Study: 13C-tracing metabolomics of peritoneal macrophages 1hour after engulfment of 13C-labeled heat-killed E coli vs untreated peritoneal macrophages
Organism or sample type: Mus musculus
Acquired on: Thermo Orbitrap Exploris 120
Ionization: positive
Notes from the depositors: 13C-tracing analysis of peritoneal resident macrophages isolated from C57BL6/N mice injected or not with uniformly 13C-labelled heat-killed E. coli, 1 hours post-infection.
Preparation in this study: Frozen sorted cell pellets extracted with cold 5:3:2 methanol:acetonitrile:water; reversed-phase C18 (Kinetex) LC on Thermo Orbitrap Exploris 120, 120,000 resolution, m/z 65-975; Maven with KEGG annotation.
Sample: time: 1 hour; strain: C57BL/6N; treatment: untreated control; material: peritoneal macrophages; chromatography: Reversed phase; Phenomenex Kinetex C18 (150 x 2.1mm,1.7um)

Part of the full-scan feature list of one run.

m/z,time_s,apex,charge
789.548,119,1.4e5,-
446.238,119,1.3e5,-
370.295,119,1.3e5,-
454.293,119,1.2e5,-
263.125,119,1.1e5,-
316.285,119,8.7e4,-
510.355,119,8.3e4,-
425.311,119,7.4e4,-
397.324,119,6.4e4,-
416.373,119,6.4e4,-
729.525,119,6.0e4,-
163.112,120,5.2e5,-
702.563,120,4.5e5,-
528.309,120,2.3e5,1
451.194,120,2.1e5,-
240.232,120,1.4e5,-
401.266,120,1.3e5,-
407.756,120,1.2e5,-
270.279,120,1.0e5,-
216.141,120,1.0e5,-
195.138,120,1.0e5,-
384.325,120,8.7e4,-
723.542,120,7.1e4,-
678.471,120,6.9e4,-
909.547,120,6.5e4,-
392.288,120,6.5e4,-
373.322,120,6.5e4,-
299.110,120,1.1e6,1
302.305,120,4.5e5,1
277.128,120,2.7e5,-
366.307,120,1.3e5,-
235.130,120,1.2e5,-
548.371,120,1.0e5,-
68.994,120,1.0e5,-
322.186,120,9.0e4,-
329.317,120,7.8e4,-
293.136,120,5.8e4,-
480.309,120,4.1e5,-
213.600,120,4.0e5,-
132.531,120,2.3e5,-
277.216,120,2.1e5,-
234.114,120,1.5e5,-
185.117,120,1.4e5,-
375.212,120,1.2e5,-
141.983,120,1.2e5,-
327.141,120,1.2e5,-
426.194,120,9.8e4,-
348.274,120,8.6e4,-
132.035,120,8.1e4,-
318.300,120,7.7e4,-
583.325,120,6.7e4,-
468.345,120,6.5e4,-
701.560,120,1.0e6,-
387.274,120,9.6e5,1
689.560,120,3.4e5,-
526.293,120,2.8e5,1
788.544,120,2.7e5,-
812.544,120,2.5e5,-
372.243,120,2.0e5,-
708.545,120,1.7e5,-
887.565,120,1.3e5,-
214.601,120,1.1e5,-
443.241,120,1.0e5,-
874.578,120,7.6e4,-
705.586,121,1.2e6,1
253.264,121,7.6e5,1
502.293,121,7.1e5,1
544.337,121,6.2e5,1
78.175,121,5.8e5,-
270.316,121,3.4e5,1
836.544,121,3.3e5,-
184.073,121,3.2e5,-
288.641,121,2.2e5,-
369.263,121,1.7e5,-
251.128,121,1.4e5,-
340.357,121,1.1e5,-
181.159,121,9.7e4,-
346.310,121,8.6e4,-
692.524,121,8.4e4,-
408.258,121,8.3e4,-
422.311,121,7.3e4,-
293.211,121,6.5e4,-
407.250,121,6.3e4,-
398.340,121,6.1e5,2
407.847,121,4.0e5,-
351.283,121,1.6e5,-
230.106,121,1.2e5,-
400.338,121,7.3e4,-
610.335,121,6.2e4,-
83.061,121,1.0e6,-
282.279,121,7.0e5,1
342.780,121,1.8e5,-
342.373,121,1.5e5,-
103.087,121,8.5e4,-
628.539,121,7.9e4,-
385.183,121,7.6e4,-
78.505,121,6.2e4,-
257.172,121,6.1e4,-
69.070,121,4.4e5,-
416.337,121,3.7e5,1
